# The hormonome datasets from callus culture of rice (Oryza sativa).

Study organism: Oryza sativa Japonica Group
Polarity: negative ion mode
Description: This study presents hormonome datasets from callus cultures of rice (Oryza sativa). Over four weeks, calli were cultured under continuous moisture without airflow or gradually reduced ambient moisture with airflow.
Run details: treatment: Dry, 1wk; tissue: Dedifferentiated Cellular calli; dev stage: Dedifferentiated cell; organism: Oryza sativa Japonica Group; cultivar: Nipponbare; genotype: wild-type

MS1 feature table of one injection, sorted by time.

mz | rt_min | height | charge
289.051 | 6.08 | 3.2e4 | -
289.122 | 6.08 | 4.1e3 | -
291.047 | 6.08 | 7.7e3 | -
289.140 | 6.10 | 5.3e3 | -
289.058 | 6.11 | 3.2e3 | -
291.091 | 6.12 | 1.5e5 | -
289.166 | 6.18 | 1.0e7 | -
291.172 | 6.18 | 2.0e5 | -
291.181 | 6.19 | 3.8e5 | -
289.149 | 6.21 | 1.3e5 | -
290.988 | 6.22 | 1.6e3 | -
291.154 | 6.23 | 1.4e3 | -
291.196 | 6.25 | 1.7e3 | -
291.164 | 6.32 | 1.6e5 | -
291.063 | 6.34 | 1.4e4 | -
289.113 | 6.36 | 2.8e5 | -
291.117 | 6.38 | 3.2e3 | -
289.076 | 6.39 | 3.1e4 | -
291.181 | 6.41 | 3.1e5 | -
291.145 | 6.43 | 3.5e5 | -
289.121 | 6.45 | 6.3e3 | -
291.091 | 6.46 | 9.0e5 | -
289.139 | 6.46 | 3.2e3 | -
289.187 | 6.47 | 6.4e3 | -
291.171 | 6.49 | 4.7e4 | -
289.183 | 6.49 | 2.1e4 | -
289.012 | 6.50 | 5.2e3 | -
289.104 | 6.54 | 1.1e4 | -
291.135 | 6.57 | 1.6e4 | -
289.051 | 6.57 | 1.6e5 | -
290.988 | 6.59 | 2.4e3 | -
291.047 | 6.60 | 1.0e4 | -
289.166 | 6.63 | 2.9e6 | -
289.061 | 6.66 | 1.7e4 | -
289.130 | 6.69 | 8.9e5 | -
291.055 | 6.70 | 1.7e4 | -
291.063 | 6.74 | 9.9e3 | -
291.181 | 6.77 | 3.0e5 | -
290.988 | 6.82 | 1.3e3 | -
291.117 | 6.85 | 3.9e3 | -
289.112 | 6.85 | 2.7e5 | -
291.096 | 6.87 | 4.9e5 | -
289.083 | 6.90 | 9.6e6 | -
291.090 | 6.93 | 1.2e5 | -
291.055 | 6.93 | 4.4e4 | -
289.039 | 6.93 | 1.4e4 | -
291.145 | 6.94 | 3.0e5 | -
289.012 | 6.98 | 5.9e3 | -
289.121 | 7.00 | 7.5e3 | -
291.181 | 7.02 | 4.1e5 | -
289.076 | 7.03 | 1.5e5 | -
291.136 | 7.05 | 1.0e4 | -
290.988 | 7.06 | 1.9e3 | -
289.113 | 7.08 | 7.1e4 | -
289.093 | 7.09 | 4.4e4 | -
290.988 | 7.12 | 1.9e3 | -
291.159 | 7.14 | 1.9e3 | -
291.091 | 7.17 | 1.5e5 | -
289.130 | 7.18 | 4.0e5 | -
289.083 | 7.18 | 3.4e5 | -
291.055 | 7.19 | 6.2e4 | -
291.145 | 7.20 | 2.9e5 | -
289.051 | 7.21 | 7.3e3 | -
289.179 | 7.23 | 5.1e4 | -
289.187 | 7.23 | 1.3e4 | -
291.171 | 7.25 | 7.8e4 | -
289.166 | 7.26 | 4.9e6 | -
291.099 | 7.27 | 1.1e5 | -
289.012 | 7.29 | 6.0e3 | -
289.039 | 7.29 | 5.8e3 | -
291.012 | 7.32 | 4.1e3 | -
289.224 | 7.34 | 1.5e3 | -
290.988 | 7.36 | 1.8e3 | -
289.093 | 7.38 | 4.4e4 | -
289.183 | 7.38 | 8.3e3 | -
291.045 | 7.40 | 2.3e3 | -
291.127 | 7.44 | 2.2e3 | -
289.130 | 7.47 | 3.1e6 | -
291.145 | 7.47 | 5.2e5 | -
291.091 | 7.49 | 1.1e5 | -
140.986 | 7.54 | 2.8e4 | -
141.050 | 7.54 | 3.7e3 | -
137.061 | 7.55 | 3.6e3 | -
141.092 | 7.56 | 1.0e4 | -
137.004 | 7.57 | 1.5e3 | -
140.986 | 7.59 | 3.2e4 | -
137.020 | 7.59 | 2.4e3 | -
141.017 | 7.62 | 3.3e4 | -
141.050 | 7.62 | 4.7e3 | -
137.020 | 7.63 | 3.6e3 | -
140.994 | 7.64 | 6.3e2 | -
137.080 | 7.65 | 6.3e2 | -
137.020 | 7.66 | 4.3e3 | -
136.991 | 7.66 | 2.9e3 | -
141.039 | 7.68 | 7.3e2 | -
137.100 | 7.68 | 2.2e3 | -
141.031 | 7.70 | 3.9e3 | -
137.036 | 7.72 | 3.0e3 | -
141.038 | 7.75 | 1.1e3 | -
137.097 | 7.76 | 1.4e3 | -
140.986 | 7.79 | 3.2e4 | -
141.075 | 7.82 | 1.5e4 | -
137.024 | 7.82 | 1.6e5 | -
141.056 | 7.84 | 5.0e4 | -
140.986 | 7.84 | 3.6e4 | -
137.036 | 7.86 | 3.1e3 | -
141.019 | 7.86 | 1.8e4 | -
136.999 | 7.87 | 1.3e3 | -
137.036 | 7.89 | 2.8e3 | -
141.056 | 7.91 | 2.0e5 | -
140.986 | 7.92 | 2.9e4 | -
136.974 | 7.94 | 1.1e3 | -
141.043 | 7.95 | 2.2e3 | -
141.061 | 7.96 | 2.2e3 | -
141.044 | 7.97 | 3.7e3 | -
137.036 | 7.98 | 2.9e3 | -
137.061 | 8.00 | 5.6e3 | -
141.050 | 8.00 | 6.6e5 | -
137.036 | 8.02 | 2.6e3 | -
137.019 | 8.08 | 9.0e2 | -
137.024 | 8.11 | 1.4e5 | -
140.994 | 8.11 | 6.1e2 | -
137.029 | 8.15 | 9.0e2 | -
137.044 | 8.19 | 8.6e2 | -
136.999 | 8.19 | 6.7e2 | -
140.986 | 8.19 | 1.8e4 | -
141.038 | 8.25 | 1.3e3 | -
137.097 | 8.29 | 2.6e3 | -
141.092 | 8.30 | 1.1e4 | -
141.067 | 8.33 | 6.5e2 | -
136.991 | 8.34 | 2.3e3 | -
140.986 | 8.41 | 2.6e4 | -
137.024 | 8.42 | 9.7e4 | -
137.052 | 8.45 | 9.1e2 | -
137.049 | 8.47 | 1.0e3 | -
137.044 | 8.53 | 7.0e2 | -
137.097 | 8.55 | 2.2e3 | -
137.036 | 8.60 | 2.8e3 | -
136.999 | 8.60 | 1.0e3 | -
141.017 | 8.61 | 2.3e4 | -
141.092 | 8.62 | 1.4e4 | -
140.986 | 8.63 | 3.0e4 | -
140.986 | 8.66 | 3.3e4 | -
137.004 | 8.67 | 9.3e2 | -
141.019 | 8.69 | 2.3e4 | -
141.019 | 8.69 | 1.8e4 | -
141.075 | 8.69 | 3.0e3 | -
347.135 | 8.72 | 5.0e5 | -
349.151 | 8.74 | 6.9e5 | -
347.118 | 8.75 | 1.6e4 | -
349.115 | 8.75 | 7.8e5 | -
347.208 | 8.77 | 4.1e4 | -
347.190 | 8.78 | 7.8e3 | -
349.187 | 8.81 | 1.5e7 | -
347.089 | 8.83 | 1.3e6 | -
347.172 | 8.91 | 8.7e5 | -
347.189 | 8.98 | 1.4e4 | -
347.149 | 9.00 | 3.0e3 | -
347.099 | 9.02 | 1.1e4 | -
347.190 | 9.03 | 2.5e4 | -
349.187 | 9.03 | 2.5e6 | -
347.154 | 9.03 | 1.5e4 | -
349.163 | 9.04 | 1.4e6 | -
349.152 | 9.05 | 4.7e5 | -
347.007 | 9.08 | 1.7e3 | -
347.135 | 9.13 | 1.9e5 | -
347.162 | 9.16 | 1.6e4 | -
349.095 | 9.18 | 6.7e4 | -
347.190 | 9.21 | 2.9e4 | -
347.117 | 9.21 | 4.8e3 | -
347.007 | 9.31 | 1.4e3 | -
347.145 | 9.31 | 9.6e3 | -
349.105 | 9.37 | 2.1e4 | -
349.133 | 9.37 | 1.8e4 | -
349.206 | 9.38 | 2.9e3 | -
347.126 | 9.39 | 3.6e5 | -
347.172 | 9.41 | 4.4e5 | -
347.135 | 9.42 | 3.0e5 | -
349.187 | 9.44 | 2.1e5 | -
349.115 | 9.45 | 3.2e4 | -
346.995 | 9.45 | 8.2e4 | -
349.089 | 9.47 | 8.6e3 | -
179.014 | 9.53 | 1.5e4 | -
174.078 | 9.55 | 1.0e3 | -
179.083 | 9.58 | 9.4e3 | -
179.088 | 9.62 | 1.1e4 | -
174.078 | 9.67 | 8.2e2 | -
179.119 | 9.71 | 2.8e4 | -
179.056 | 9.71 | 5.2e3 | -
178.994 | 9.76 | 3.3e3 | -
174.078 | 9.79 | 1.6e3 | -
179.002 | 9.82 | 1.1e3 | -
174.085 | 9.83 | 1.4e5 | -
174.122 | 9.86 | 5.8e3 | -
174.096 | 9.95 | 1.4e3 | -
179.108 | 10.00 | 2.7e3 | -
174.049 | 10.00 | 1.5e3 | -
179.035 | 10.07 | 1.2e5 | -
179.048 | 10.10 | 7.2e4 | -
174.020 | 10.17 | 1.6e3 | -
179.002 | 10.19 | 5.9e4 | -
174.068 | 10.22 | 2.8e3 | -
174.078 | 10.28 | 9.2e2 | -
179.119 | 10.28 | 5.2e4 | -
174.020 | 10.29 | 1.8e3 | -
174.096 | 10.31 | 1.8e3 | -
178.978 | 10.31 | 1.3e4 | -
174.122 | 10.38 | 4.0e3 | -
179.056 | 10.45 | 6.0e3 | -
179.108 | 10.46 | 3.3e3 | -
179.088 | 10.60 | 4.5e5 | -
174.085 | 10.63 | 3.7e5 | -
178.978 | 10.65 | 9.3e3 | -
174.041 | 10.66 | 2.3e3 | -
179.030 | 10.69 | 6.5e2 | -
174.056 | 10.70 | 3.2e4 | -
174.078 | 10.85 | 1.5e3 | -
178.978 | 10.85 | 1.1e4 | -
179.014 | 10.85 | 9.6e3 | -
179.046 | 10.86 | 2.3e3 | -
179.119 | 10.94 | 1.0e3 | -
179.082 | 10.97 | 1.4e3 | -
174.020 | 10.99 | 1.8e3 | -
174.110 | 10.99 | 1.6e3 | -
179.071 | 11.02 | 3.3e5 | -
174.049 | 11.04 | 1.8e3 | -
174.122 | 11.05 | 1.3e4 | -
179.119 | 11.12 | 8.3e2 | -
179.082 | 11.13 | 1.9e3 | -
179.014 | 11.16 | 1.3e4 | -
174.077 | 11.16 | 1.0e4 | -
179.082 | 11.18 | 1.6e3 | -
179.046 | 11.19 | 2.4e3 | -
179.071 | 11.21 | 2.9e5 | -
179.082 | 11.26 | 2.8e3 | -
174.122 | 11.30 | 1.4e4 | -
179.035 | 11.38 | 6.1e5 | -
179.056 | 11.40 | 5.8e3 | -
179.027 | 11.40 | 3.3e3 | -
178.999 | 11.48 | 3.7e3 | -
179.087 | 11.49 | 7.3e2 | -
263.150 | 11.52 | 1.3e4 | -
269.103 | 11.53 | 6.2e4 | -
263.112 | 11.54 | 4.5e4 | -
263.077 | 11.58 | 2.2e4 | -
269.113 | 11.61 | 1.1e3 | -
263.068 | 11.65 | 1.6e3 | -
269.088 | 11.66 | 4.6e3 | -
263.177 | 11.67 | 1.6e3 | -
263.124 | 11.67 | 1.1e4 | -
269.249 | 11.69 | 1.2e3 | -
263.059 | 11.70 | 4.9e3 | -
263.069 | 11.71 | 2.4e3 | -
269.115 | 11.74 | 5.0e3 | -
263.056 | 11.76 | 3.9e3 | -
263.139 | 11.78 | 3.2e3 | -
269.059 | 11.81 | 1.9e3 | -
263.150 | 11.83 | 2.3e5 | -
269.158 | 11.90 | 1.6e3 | -
263.092 | 11.91 | 1.5e4 | -
269.159 | 11.95 | 1.2e3 | -
263.125 | 11.97 | 5.8e4 | -
269.151 | 11.99 | 4.9e3 | -
269.140 | 12.01 | 5.0e5 | -
263.177 | 12.04 | 1.7e3 | -
269.167 | 12.06 | 7.8e3 | -
263.035 | 12.06 | 2.0e3 | -
269.067 | 12.07 | 9.1e3 | -
269.159 | 12.07 | 2.0e3 | -
269.094 | 12.11 | 1.1e4 | -
263.129 | 12.14 | 5.2e4 | -
269.249 | 12.15 | 1.6e3 | -
269.151 | 12.16 | 4.6e3 | -
269.195 | 12.16 | 2.4e3 | -
263.140 | 12.16 | 1.2e4 | -
263.069 | 12.16 | 1.5e3 | -
269.159 | 12.17 | 1.8e3 | -
269.006 | 12.17 | 1.2e3 | -
269.103 | 12.19 | 1.7e5 | -
263.035 | 12.21 | 2.0e3 | -
263.056 | 12.23 | 3.4e3 | -
269.176 | 12.26 | 1.6e4 | -
263.040 | 12.27 | 3.1e3 | -
263.150 | 12.32 | 8.6e6 | -
263.162 | 12.34 | 3.9e4 | -
269.093 | 12.40 | 6.4e4 | -
263.056 | 12.41 | 3.5e3 | -
262.976 | 12.41 | 3.0e3 | -
269.159 | 12.43 | 1.2e4 | -
269.060 | 12.44 | 1.5e3 | -
263.104 | 12.45 | 3.8e4 | -
269.150 | 12.50 | 7.3e3 | -
269.059 | 12.53 | 1.8e3 | -
263.041 | 12.57 | 2.1e3 | -
263.092 | 12.59 | 4.1e4 | -
269.115 | 12.61 | 2.7e3 | -
269.140 | 12.65 | 2.7e5 | -
263.069 | 12.67 | 6.4e3 | -
269.060 | 12.68 | 1.8e3 | -
269.159 | 12.71 | 2.1e3 | -
269.047 | 12.73 | 9.3e2 | -
263.165 | 12.77 | 1.2e3 | -
269.150 | 12.77 | 1.5e4 | -
262.976 | 12.77 | 1.7e3 | -
263.150 | 12.80 | 1.3e5 | -
269.123 | 12.82 | 1.3e4 | -
269.249 | 12.85 | 1.2e3 | -
263.129 | 12.87 | 6.3e4 | -
263.177 | 12.87 | 8.9e3 | -
263.104 | 12.89 | 9.1e3 | -
269.060 | 12.93 | 1.5e4 | -
269.159 | 12.97 | 2.5e3 | -
269.151 | 12.98 | 3.3e3 | -
263.150 | 12.98 | 1.3e5 | -
269.140 | 13.00 | 4.6e5 | -
263.139 | 13.05 | 2.4e3 | -
269.166 | 13.06 | 7.4e5 | -
263.085 | 13.06 | 1.9e4 | -
263.076 | 13.08 | 8.7e4 | -
269.175 | 13.11 | 7.4e4 | -
263.129 | 13.12 | 9.1e4 | -
263.025 | 13.16 | 2.6e3 | -
263.140 | 13.19 | 6.8e3 | -
269.140 | 13.19 | 3.1e5 | -
268.999 | 13.28 | 4.5e4 | -
269.082 | 13.33 | 1.1e3 | -
269.115 | 13.34 | 2.7e3 | -
263.177 | 13.35 | 3.8e3 | -
269.068 | 13.36 | 4.5e3 | -
269.123 | 13.37 | 2.8e4 | -
263.041 | 13.38 | 1.9e3 | -
263.035 | 13.38 | 1.2e3 | -
269.176 | 13.38 | 3.8e4 | -
269.167 | 13.41 | 2.9e3 | -
263.069 | 13.42 | 2.8e3 | -
269.151 | 13.43 | 2.9e3 | -
269.249 | 13.43 | 1.3e3 | -
263.085 | 13.43 | 2.7e3 | -
263.077 | 13.44 | 1.8e4 | -
269.006 | 13.49 | 1.4e3 | -
263.113 | 13.51 | 5.8e3 | -
263.177 | 13.51 | 1.1e3 | -
269.151 | 13.52 | 3.3e3 | -
268.999 | 13.53 | 1.8e4 | -
263.056 | 13.53 | 3.2e3 | -
263.041 | 13.63 | 1.7e3 | -
269.176 | 13.65 | 3.7e4 | -
263.177 | 13.66 | 8.5e3 | -
269.212 | 13.67 | 5.9e3 | -
269.006 | 13.69 | 1.1e3 | -
263.069 | 13.70 | 1.9e3 | -
262.988 | 13.72 | 8.2e3 | -
269.103 | 13.75 | 1.2e6 | -
263.096 | 13.77 | 5.5e4 | -
269.151 | 13.78 | 2.9e3 | -
263.140 | 13.80 | 1.2e4 | -
269.082 | 13.84 | 4.0e3 | -
269.123 | 13.93 | 1.1e4 | -
269.159 | 13.95 | 4.5e3 | -
263.096 | 13.97 | 2.5e4 | -
269.115 | 13.98 | 3.0e3 | -
269.059 | 13.98 | 2.3e3 | -
263.041 | 14.05 | 1.4e3 | -
268.999 | 14.06 | 7.8e3 | -
263.150 | 14.08 | 2.1e5 | -
269.067 | 14.09 | 1.5e3 | -
269.159 | 14.12 | 2.0e3 | -
263.087 | 14.13 | 3.4e3 | -
269.006 | 14.17 | 1.4e3 | -
269.151 | 14.18 | 2.6e3 | -
263.069 | 14.20 | 1.1e3 | -
269.118 | 14.21 | 3.8e3 | -
269.103 | 14.24 | 7.4e5 | -
263.041 | 14.26 | 1.7e3 | -
263.140 | 14.27 | 2.7e3 | -
269.176 | 14.28 | 3.1e5 | -
263.177 | 14.29 | 2.1e3 | -
269.060 | 14.33 | 9.4e2 | -
269.017 | 14.36 | 1.6e3 | -
269.006 | 14.36 | 9.4e2 | -
269.026 | 14.39 | 1.4e3 | -
263.006 | 14.42 | 1.9e4 | -
263.056 | 14.44 | 2.2e3 | -
269.115 | 14.46 | 3.2e3 | -
263.129 | 14.47 | 8.3e3 | -
269.060 | 14.49 | 1.3e3 | -
209.155 | 14.53 | 2.0e3 | -
208.940 | 14.53 | 1.6e3 | -
214.088 | 14.54 | 2.8e3 | -
209.102 | 14.56 | 1.7e3 | -
209.057 | 14.56 | 1.3e3 | -
208.985 | 14.58 | 1.5e3 | -
214.117 | 14.61 | 6.3e5 | -
214.145 | 14.69 | 1.7e6 | -
214.080 | 14.73 | 1.8e3 | -
209.067 | 14.77 | 1.2e4 | -
208.985 | 14.77 | 1.7e3 | -
209.057 | 14.82 | 1.8e3 | -
209.155 | 14.86 | 3.2e3 | -
209.102 | 14.88 | 9.6e3 | -
